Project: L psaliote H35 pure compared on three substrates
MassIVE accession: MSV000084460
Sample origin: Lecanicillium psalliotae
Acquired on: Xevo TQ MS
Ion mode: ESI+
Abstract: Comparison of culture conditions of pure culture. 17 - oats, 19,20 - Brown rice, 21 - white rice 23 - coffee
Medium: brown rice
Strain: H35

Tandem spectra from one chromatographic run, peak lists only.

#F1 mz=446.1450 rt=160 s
strong (>30%): 135.0437 146.0278 172.0428 238.0533 306.1334 409.1415 410.1434 427.1523
medium (5-30%): 100.0211 109.0658 124.0372 126.0370 136.0472 154.0871 190.0535 192.0468 210.0607 220.1003 252.0704 256.0626 288.1234 296.0596 307.1358 313.0841 314.0679 331.0901 333.1012 373.1246 391.1294 392.1355 411.1409 428.1530 429.1446 429.1702
weak (<5%): 196.0387 315.0902

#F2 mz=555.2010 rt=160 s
strong (>30%): 109.0271 109.0630 135.0448 140.0689 166.0497 171.0653 192.0629 232.0954 246.1154 248.0915 262.1082 274.1047 300.0922 352.1151 413.1398 422.1624 439.1533 441.1479 457.1217 459.1278 518.1874 519.2017 537.1535 537.2067 539.1569 540.1626
medium (5-30%): 81.0353 150.0588 181.0481 193.0549 211.0594 218.0817 228.0421 393.1156 442.1608 475.1718

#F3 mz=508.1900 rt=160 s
strong (>30%): 152.0560 154.0861 193.0415 193.0508 248.0900 262.1060 282.0033 288.1230 352.1129 381.1136 423.1147 427.1139 430.0497 469.1283 474.0492 508.1875
medium (5-30%): 135.0434 140.0719 149.0596 180.0671 188.0329 246.1151 253.1102 370.1250 378.1208 404.0440 408.1331 411.9940 424.1195 430.0178 464.0538 465.1336 474.1274 489.2113 492.1387 494.1586

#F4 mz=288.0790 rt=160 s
strong (>30%): 109.0659 138.0550 140.0709 180.0650 245.0889 246.1115
medium (5-30%): 135.0465 152.0698 154.0850 164.0787 166.0481 186.0574 190.0447 204.0688 218.0815 220.0887 230.0732 231.0813 231.0933 232.1250 243.0783 243.1063 246.1359 247.1033 248.0925 249.0933 256.0954 259.1475 260.1201 260.1361 270.0830 270.1102 271.0645 272.1145 273.0949 274.1146

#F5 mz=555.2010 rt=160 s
strong (>30%): 135.0439 140.0705 153.0540 166.0522 171.0601 184.0620 192.0667 248.0907 274.1041 318.0969 340.0863 378.1303 381.0820 413.1302 439.1463 440.1634 441.1537 457.1570 458.1711 475.1663 501.1889 519.1912 536.2239 537.2106 539.1569
medium (5-30%): 177.0564 213.0942 283.0975 292.1189 300.0875 396.1509 422.1155 422.1563 523.1996 537.1512 538.2155

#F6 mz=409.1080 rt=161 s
strong (>30%): 238.0546 310.0901
medium (5-30%): 86.0968 180.0686 190.0848 192.0661 199.1795 210.0603 239.0563 240.0656 250.0557 252.0738 268.0618 271.0922 286.1050 293.0594 296.0584 297.0737 305.1456 311.0911 325.1591 347.1361 351.1444 363.0790 365.1642 369.1473 369.1832 376.1295 391.0778 391.1292 392.1242 392.1469 393.1256 393.1448 394.1345 409.1041

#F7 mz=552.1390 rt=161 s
strong (>30%): 135.0444 166.0493 208.0609 312.1219 351.0862 352.0901 369.0958 377.0645 378.0640 379.0821 453.0802 454.0869
medium (5-30%): 140.0712 184.0591 231.0643 248.0928 274.1085 292.1174 295.0984 300.0860 322.1067 323.0985 340.1190 373.0667 375.0913 380.0848 381.0798 391.0791 395.0752 396.1402 407.0739 421.1396 435.0697 457.1737 534.1502 537.2065

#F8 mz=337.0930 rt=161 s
strong (>30%): 320.1119
medium (5-30%): 190.0856 207.0624 235.0575 263.0897 295.1143 318.1001 321.1157 322.1153 323.0922
weak (<5%): 135.0426 140.0682 162.0758 211.0701 222.0994 250.0758 250.0900 266.0160 276.0984 277.0964 281.0633 296.1280 298.0363 308.0981 319.1044 321.1809 322.0810

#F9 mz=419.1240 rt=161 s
strong (>30%): 264.0838 323.0903 377.1439 378.0270 404.1485
medium (5-30%): 135.0472 199.0756 241.0868 243.0864 257.1112 265.0859 283.0893 283.1060 288.1437 308.0673 325.1022 328.1185 335.0356 338.1024 340.1151 341.1513 356.1080 359.1341 360.1427 373.1050 378.1412 378.1612 379.1576 386.1366 392.0935 393.1240 394.1655 401.1464 402.0895 403.1482 404.1089

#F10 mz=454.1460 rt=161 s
strong (>30%): 109.0622 135.0429 137.0615 152.0570 215.0654 229.1595 275.1261 277.1006 283.0955 288.1136 300.0828 301.1086 323.0923 341.0650 341.0917 435.1574 436.0806 436.1628 439.1469 440.1801
medium (5-30%): 140.0733 153.0586 154.0877 232.0977 256.0961 274.1068 280.0938 299.0947 304.1125 344.0957 359.1125 378.1414 409.0824 411.1664 437.1988 438.1350

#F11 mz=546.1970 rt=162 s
strong (>30%): 197.0754 262.1108 414.1411 431.1671 432.1701 502.2271 516.1865
medium (5-30%): 72.0795 135.0460 140.0748 166.0479 193.0482 222.0975 247.0767 288.1199 330.1745 333.1334 338.0651 358.1265 371.0862 377.1678 397.2004 415.1392 416.1464 418.1438 446.1666 484.2182 503.2319 514.1838 517.1773 527.2258 529.1318 529.2347 530.2097 531.2281 546.1890

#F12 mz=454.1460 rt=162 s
strong (>30%): 109.0640 135.0474 136.0587 136.0695 137.0574 140.0687 152.0565 154.0878 166.0526 180.0557 180.0759 189.0553 216.0643 229.1555 248.0930 259.0993 275.1280 283.0823 286.1057 288.1188 300.0876 301.1084 306.1317 323.1004 324.0960 325.1270 328.1178 341.0990 359.1135 373.0710 393.1437 436.1367 436.1682 437.1761 439.1500 440.1700

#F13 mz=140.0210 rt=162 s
strong (>30%): 66.0386 67.0561 97.9617 114.0451 115.0542 116.0606 120.0306 124.0428 125.0205 138.0586
medium (5-30%): 68.0105 69.0689 70.0252 80.9433 89.0377 94.0409 95.0526 99.0703 112.0371 114.0218 121.0479 126.0255

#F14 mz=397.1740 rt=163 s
strong (>30%): 222.0990
medium (5-30%): 136.0620 162.0780 208.1087 223.1010 243.1456
weak (<5%): 163.0803 175.0596 180.0876 192.1142 204.0881 207.1239

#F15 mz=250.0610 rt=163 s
strong (>30%): 232.0972
medium (5-30%): 233.1001
weak (<5%): 119.0492 188.0709 232.2248 234.1064

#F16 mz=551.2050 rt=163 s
strong (>30%): 109.0277 135.0453 140.0720 166.0493 180.0658 248.0936 262.1070 288.1203 453.0774 518.2018 533.2058
medium (5-30%): 109.0645 154.0850 203.0744 205.0838 208.0614 231.0661 235.0980 256.0635 266.1010 268.0759 274.1023 292.1196 298.1062 312.1252 326.1399 354.1033 366.0884 373.0591 377.0598 410.1350 418.1424 422.2452 471.1767 507.1699 532.2227

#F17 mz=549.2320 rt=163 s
strong (>30%): 83.0523 109.0303 135.0418 140.0689 166.0500 209.0838 222.0935 222.1031 248.0963 262.1049 274.1049 280.1196 288.1247 302.1042 322.1081 325.0649 333.1471 349.0665 372.1048 391.1396 396.1073 407.0777 417.1560 418.1466 419.1516 434.0866 435.0621 435.1769 453.0820 516.1813 517.1810 517.2186 530.1940 531.2108 531.2360 533.2122

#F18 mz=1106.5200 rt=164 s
strong (>30%): 580.1835 581.1828
medium (5-30%): 120.0827 279.1687 534.1863 662.1626 902.0941 925.1025
weak (<5%): 109.0555 171.1144 188.0721 199.0647 201.1160 247.0907 274.1104 288.1225 289.1235 342.1148 367.1031 391.1034 416.0778 452.0779 471.0638 488.0933 491.2313 538.6660 552.1861 555.1672 557.5319 576.2172 579.1949 582.0930 644.2047 734.1451 787.2403 949.3249

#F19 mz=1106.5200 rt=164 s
strong (>30%): 580.1829
medium (5-30%): 102.0365 140.0702 154.0869 166.0586 191.0708 215.1364 229.1520 230.1588 234.1753 235.1007 258.1559 272.0651 274.1051 279.1737 292.1140 342.2078 347.2493 363.1371 427.9944 435.0479 454.1924 456.1193 508.2454 534.1936 535.2010 570.2551 581.1856 584.1520 592.1916 625.1966 637.0862 708.2709 710.7154 732.1571 798.2689

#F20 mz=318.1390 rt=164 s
strong (>30%): 188.0706
medium (5-30%): 86.0960 144.0789 146.0594 189.0721 205.0961 238.0526
weak (<5%): 118.0649 159.0933 202.1025 221.1177 256.0628 273.1835 279.0774 293.0125 300.0574 301.0750 301.1086 302.0681 302.1079

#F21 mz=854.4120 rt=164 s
strong (>30%): 86.0969 188.0708 205.0972 318.1808
medium (5-30%): 120.0819 146.0598 162.0553 189.0725 206.1056 210.1155 229.1513 248.0919 279.1714 319.1809 319.1927 342.2403 438.1920 450.0994 504.1609 529.0948
weak (<5%): 87.0979 109.0285 132.0801 132.1002 166.0855 175.0748 185.1662 189.1244 193.0874 223.0748 256.0989 287.0553 309.1855 320.1882 373.0311 802.3301

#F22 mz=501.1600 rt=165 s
strong (>30%): 135.0453 203.0463 229.0621 274.1090 306.1337 440.1686 466.1662
medium (5-30%): 100.0218 131.0447 140.0700 144.0465 154.0872 166.0525 180.0684 204.0591 248.0918 265.0879 270.1110 288.1282 291.1363 295.0765 336.1375 345.0936 354.1396 371.0864 389.0998 404.1456 422.1563 439.1852 441.1761 448.1532 468.1633 483.1952 484.1498 484.1814 485.1785

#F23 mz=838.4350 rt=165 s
strong (>30%): 86.0968 120.0785 166.0529 171.1147 210.1065 248.0925 279.1512 279.1693 280.1774 302.2071 309.1861 364.1263 385.0372 496.1404 561.1200 727.1392 759.2199 822.2881
medium (5-30%): 235.1005 249.0921 293.0964 302.2186 328.1441 378.0279 383.0033 399.1394 402.7065 450.0954 474.1915 504.1005 523.1275 548.1326 561.1446 723.1990 741.2000 819.3232

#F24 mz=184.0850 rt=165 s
strong (>30%): 166.0494
medium (5-30%): 114.0554 160.0761 166.1205 167.0367 167.0533
weak (<5%): 70.0639 81.0737 98.0592 110.0592 121.1029 123.1164 138.1290 142.0690 146.0600 166.0272 168.0550 170.0568

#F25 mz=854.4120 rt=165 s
strong (>30%): 86.0969 154.0875 173.1262 185.1674 193.0516 248.0917 274.1029 277.0201 280.1722 288.1197 318.1819 326.1075 342.2412 408.1067 508.1685 652.2370 781.2592
medium (5-30%): 140.0705 201.1195 229.1544 233.1460 246.1490 319.1880 423.1402 466.1643 478.1093 502.1789 554.1877 596.1747 623.3780 629.0731 653.2366 678.2208 684.2061 795.2943 820.3067

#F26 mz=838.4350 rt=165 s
strong (>30%): 86.0971 107.0458 136.0779 140.0690 185.1638 186.1756 194.0780 196.0911 229.1590 232.1001 235.0954 279.1636 280.1736 288.1265 296.1883 298.0728 301.1080 308.1302 342.2359 415.1416 424.1672 450.0820 468.0810 594.2072 598.0973 680.2203 740.1910
medium (5-30%): 79.0536 121.0324 123.0415 193.0524 248.1001 271.9959 580.1595 674.1872 714.2543

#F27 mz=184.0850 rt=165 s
strong (>30%): 166.0498
medium (5-30%): 160.0764 167.0314 167.0542 170.0620
weak (<5%): 70.0660 84.0439 98.0593 115.0556 165.0565 166.1196

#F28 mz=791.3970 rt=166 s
strong (>30%): 86.0936 87.1006 100.1200 109.0648 136.0778 170.0807 171.1509 177.0523 193.0495 194.0484 245.1865 248.0927 270.0492 274.1038 279.1731 280.1754 306.1291 337.0214 383.1336 405.1405 407.2192 436.1147 449.0530 506.1986 508.1829 528.1276 567.1360 606.2116 607.1597 627.2298 634.1254 655.1836 660.2632 678.2642 692.2648 774.3066

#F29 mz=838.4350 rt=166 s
strong (>30%): 86.0977 140.0700 166.0469 185.1253 185.1665 213.1606 289.1177 342.2432 424.0873 444.0371 458.1860 555.1922 783.2508
medium (5-30%): 70.0678 72.0811 161.0342 239.0667 320.0977 393.0536 395.1769 436.0739 457.1208 491.1420 499.1672 544.1870 557.1099 563.1111 577.1036 597.1666 599.2388 610.1158 693.1382 763.2543 819.2921 821.2477 821.3174

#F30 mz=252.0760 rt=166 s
strong (>30%): 234.1134
medium (5-30%): 233.1004 235.1160
weak (<5%): 234.2415

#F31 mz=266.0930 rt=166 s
strong (>30%): 234.1129
medium (5-30%): 235.1156 252.1233

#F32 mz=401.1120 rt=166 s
strong (>30%): 383.1343
medium (5-30%): 243.0865 314.1501 323.1142 341.1241 358.1378 359.1350 384.1388 386.0702
weak (<5%): 252.1137 299.9942 324.1164 342.1275 360.1397 385.0952 385.1403

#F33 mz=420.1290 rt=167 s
strong (>30%): 243.0878 377.1456 401.1454 402.1487
medium (5-30%): 244.0903 359.1348 378.1478 383.1349 384.1374
weak (<5%): 341.1242 360.1378 376.1500 403.1487

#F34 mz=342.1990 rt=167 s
strong (>30%): 70.0653 183.1495 229.1554
medium (5-30%): 86.0981 184.1521 185.1647 211.1449 230.1566 245.1864 299.0934 323.0822 324.1007 326.0735 326.0998 328.1183
weak (<5%): 72.0799 191.0662 212.1492 229.0451 231.0621 243.0840 245.0887 269.0817 283.1020 283.1692 286.1118 300.1228 302.0125 323.0980 324.1437 325.1183 328.0726

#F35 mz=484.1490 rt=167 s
strong (>30%): 354.1194 466.1665
medium (5-30%): 100.0213 109.0283 135.0437 140.0710 144.0668 154.0863 166.0535 180.0631 193.0500 203.0490 229.0564 229.0675 237.9771 243.0608 256.0632 262.1122 271.0738 288.1216 295.0771 296.0768 306.1358 325.0647 326.0924 355.1193 370.1020 381.1563 385.0865 387.1093 397.1059 424.1802 430.1407 467.1709 468.1390 468.1750

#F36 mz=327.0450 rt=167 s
strong (>30%): 133.0638 167.0368 281.0747 281.0864 282.0829 282.1125 283.0980 284.0851 285.0973 299.0918 300.1211 302.1615 309.0727 310.1058 312.0864
medium (5-30%): 154.0866 173.0615 215.0642 237.0889 254.0887 271.0971 284.0630 284.1106 284.1314 288.1156 288.1300 298.1366 308.0642 308.1154 311.0869 313.0641

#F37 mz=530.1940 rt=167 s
strong (>30%): 135.0440 154.0860 180.0645 222.0766 235.0975 253.1042 262.1105 283.0938 284.1291 288.1216 300.1194 315.0846 328.1158 454.1850 513.1835 515.2278
medium (5-30%): 109.0665 193.0452 198.0791 215.0356 270.1064 274.1092 289.1240 297.0748 364.1568 392.1436 400.0940 410.1569 416.1286 417.1189 428.1641 429.1704 470.1506 512.1907 514.1614 515.1968

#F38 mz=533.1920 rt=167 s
strong (>30%): 135.0442 154.0856 180.0660 248.0945 257.0789 262.1087 288.1197 328.1221 344.1191 360.1043 362.1181 436.1451 454.1880 515.2471 516.1803 517.1933
medium (5-30%): 109.0658 137.0600 140.0727 161.0646 193.0490 232.0918 246.1098 253.1061 259.0912 274.1059 283.0975 300.1187 303.1273 326.1032 363.1312 418.1640 436.1753 472.1890 515.2197 516.2540

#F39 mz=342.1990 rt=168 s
strong (>30%): 70.0660 229.1547
medium (5-30%): 86.0953 183.1495 185.1638 211.1449 230.1556 271.0922 300.1178 302.0606 314.1582 323.0581 323.0887 324.0953 324.1514 325.1024 325.1200 326.1027 326.1224 328.1119
weak (<5%): 132.1012 178.0363 218.0564 245.0937 253.0953 257.0524 281.1597 285.0742 295.0978 300.1474 301.1661 324.1243 326.0903 342.2018

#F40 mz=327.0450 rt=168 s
strong (>30%): 113.0598 203.0777 215.0698 231.0662 240.1421 244.0900 258.1153 258.1359 271.1108 282.1008 283.0246 283.0623 284.1336 286.0760 286.0999 286.1272 287.1229 298.0664 298.1233 299.0721 300.1175 309.0762 309.1304 309.2141 310.0894 310.1180 311.0507 312.0894 313.0662 313.0971
